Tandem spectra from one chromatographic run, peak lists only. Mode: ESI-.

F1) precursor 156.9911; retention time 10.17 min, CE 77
peak_mz <- c(59.0139, 153.9497, 47.0217)
rel <- c(999, 52, 41)

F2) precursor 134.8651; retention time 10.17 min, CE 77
peak_mz <- c(134.8656, 75.0092, 115.9011)
rel <- c(999, 58, 44)

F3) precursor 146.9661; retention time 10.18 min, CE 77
peak_mz <- c(61.9885, 45.9936)
rel <- c(999, 38)

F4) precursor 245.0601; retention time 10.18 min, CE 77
peak_mz <- c(160.0827, 61.9885, 143.0557, 196.1090, 211.1202)
rel <- c(999, 613, 135, 79, 59)

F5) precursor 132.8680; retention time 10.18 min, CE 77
peak_mz <- c(132.8681, 52.7603, 49.8905)
rel <- c(999, 59, 50)

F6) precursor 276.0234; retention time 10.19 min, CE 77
peak_mz <- c(171.0095, 168.9935, 185.0248, 125.9867, 191.2064, 70.8957)
rel <- c(999, 570, 569, 353, 318, 309)

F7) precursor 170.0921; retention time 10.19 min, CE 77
peak_mz <- c(153.0664, 72.0091, 45.3474, 103.5656, 43.3111)
rel <- c(999, 720, 598, 576, 557)

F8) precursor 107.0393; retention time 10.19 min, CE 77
peak_mz <- c(76.0255, 77.0287, 107.0386, 76.0313, 100.0306)
rel <- c(999, 721, 495, 387, 248)

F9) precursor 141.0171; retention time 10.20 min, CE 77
peak_mz <- c(59.0139)
rel <- c(999)

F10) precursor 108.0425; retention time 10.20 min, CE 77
peak_mz <- c(77.0286, 108.0426)
rel <- c(999, 436)

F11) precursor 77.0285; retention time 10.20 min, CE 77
peak_mz <- c(77.0286, 42.6733, 42.3642, 72.1846)
rel <- c(999, 50, 47, 45)

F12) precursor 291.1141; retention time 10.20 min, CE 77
peak_mz <- c(160.0823, 108.0424, 127.7812, 179.5548, 58.9730, 116.2360)
rel <- c(999, 152, 131, 126, 122, 118)

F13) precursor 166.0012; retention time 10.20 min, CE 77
peak_mz <- c(108.0427, 77.0287, 152.4213, 42.8464, 44.6514, 51.4878, 46.3417)
rel <- c(999, 338, 191, 171, 164, 163, 161)

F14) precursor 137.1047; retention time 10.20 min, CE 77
peak_mz <- c(137.1047, 113.8932, 103.2054)
rel <- c(999, 92, 82)

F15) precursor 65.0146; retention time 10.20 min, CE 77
peak_mz <- c(65.0146, 43.1704)
rel <- c(999, 65)

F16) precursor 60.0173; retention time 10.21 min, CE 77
peak_mz <- c(60.0173, 59.0140)
rel <- c(999, 5)

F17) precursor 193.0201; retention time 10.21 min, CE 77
peak_mz <- c(61.9885, 108.0429, 77.0288, 45.9936)
rel <- c(999, 98, 33, 27)

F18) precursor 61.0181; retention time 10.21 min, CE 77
peak_mz <- c(61.0182)
rel <- c(999)

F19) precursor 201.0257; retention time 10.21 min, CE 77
peak_mz <- c(59.0139, 157.0359, 201.0256, 51.8502)
rel <- c(999, 69, 44, 23)

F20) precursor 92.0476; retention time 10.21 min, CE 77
peak_mz <- c(92.0476, 65.0148, 49.1038, 41.1853, 44.4160)
rel <- c(999, 157, 109, 101, 90)

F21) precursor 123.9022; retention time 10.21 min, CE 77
peak_mz <- c(123.9022, 54.3100)
rel <- c(999, 85)

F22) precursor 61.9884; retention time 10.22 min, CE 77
peak_mz <- c(61.9885, 45.9935)
rel <- c(999, 69)

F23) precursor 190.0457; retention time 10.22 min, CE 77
peak_mz <- c(108.0426, 77.0285, 83.6505, 49.2467, 52.0841, 99.1873, 66.8645, 154.1604)
rel <- c(999, 251, 39, 33, 32, 32, 31, 30)

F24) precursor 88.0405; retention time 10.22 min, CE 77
peak_mz <- c(88.0405, 71.5595, 60.5883, 51.6447)
rel <- c(999, 136, 133, 118)

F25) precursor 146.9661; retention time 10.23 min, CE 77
peak_mz <- c(61.9885, 45.9936)
rel <- c(999, 38)

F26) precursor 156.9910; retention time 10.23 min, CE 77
peak_mz <- c(59.0139, 49.2402, 114.6242, 75.2415, 63.8952, 95.3314)
rel <- c(999, 57, 56, 52, 52, 51)

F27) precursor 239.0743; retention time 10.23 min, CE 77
peak_mz <- c(108.0427, 77.0287, 154.0626, 61.9887)
rel <- c(999, 225, 98, 92)

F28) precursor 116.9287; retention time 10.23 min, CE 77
peak_mz <- c(116.9288, 99.9262, 73.0298, 52.1648, 108.2848, 68.4970, 64.2744, 61.2522)
rel <- c(999, 331, 150, 86, 83, 76, 75, 70)

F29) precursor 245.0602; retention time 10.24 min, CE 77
peak_mz <- c(160.0826, 61.9885, 143.0564, 159.9611)
rel <- c(999, 394, 135, 79)

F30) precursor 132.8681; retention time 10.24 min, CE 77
peak_mz <- c(132.8681, 54.7994, 66.5199, 79.7012, 54.5124, 77.3186)
rel <- c(999, 53, 47, 45, 44, 41)

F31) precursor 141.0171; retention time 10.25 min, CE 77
peak_mz <- c(59.0139)
rel <- c(999)

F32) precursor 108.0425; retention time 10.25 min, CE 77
peak_mz <- c(77.0286, 108.0426)
rel <- c(999, 490)

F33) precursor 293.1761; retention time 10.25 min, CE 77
peak_mz <- c(221.1551, 236.1059, 220.1462, 236.0798, 60.0289, 82.8809)
rel <- c(999, 633, 501, 115, 104, 98)

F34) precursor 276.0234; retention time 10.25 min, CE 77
peak_mz <- c(171.0097, 168.9938, 185.0241, 196.9995, 229.0143, 187.0031)
rel <- c(999, 620, 545, 423, 357, 315)

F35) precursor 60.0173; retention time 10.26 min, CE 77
peak_mz <- c(60.0173)
rel <- c(999)

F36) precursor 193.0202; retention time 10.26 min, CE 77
peak_mz <- c(61.9885, 108.0428, 77.0288, 45.9936, 188.1091)
rel <- c(999, 101, 53, 41, 22)

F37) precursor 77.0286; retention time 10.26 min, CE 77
peak_mz <- c(77.0286)
rel <- c(999)

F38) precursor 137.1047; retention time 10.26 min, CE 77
peak_mz <- c(137.1045, 76.3643, 52.3999, 55.1336, 44.8281, 46.1913, 48.7654)
rel <- c(999, 100, 97, 84, 81, 81, 78)

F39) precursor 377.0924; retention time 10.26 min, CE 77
peak_mz <- c(197.0002, 160.0830, 218.0188, 296.8272)
rel <- c(999, 887, 790, 770)

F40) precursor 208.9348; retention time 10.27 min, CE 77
peak_mz <- c(166.3874, 54.1757, 50.2143)
rel <- c(999, 899, 824)

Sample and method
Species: Escherichia coli
Instrument: Thermo Orbitrap Exploris 240
Time: 4 h
Material: bacterial cell pellet
Strain: clinical isolate
Dose: 4x MIC
Data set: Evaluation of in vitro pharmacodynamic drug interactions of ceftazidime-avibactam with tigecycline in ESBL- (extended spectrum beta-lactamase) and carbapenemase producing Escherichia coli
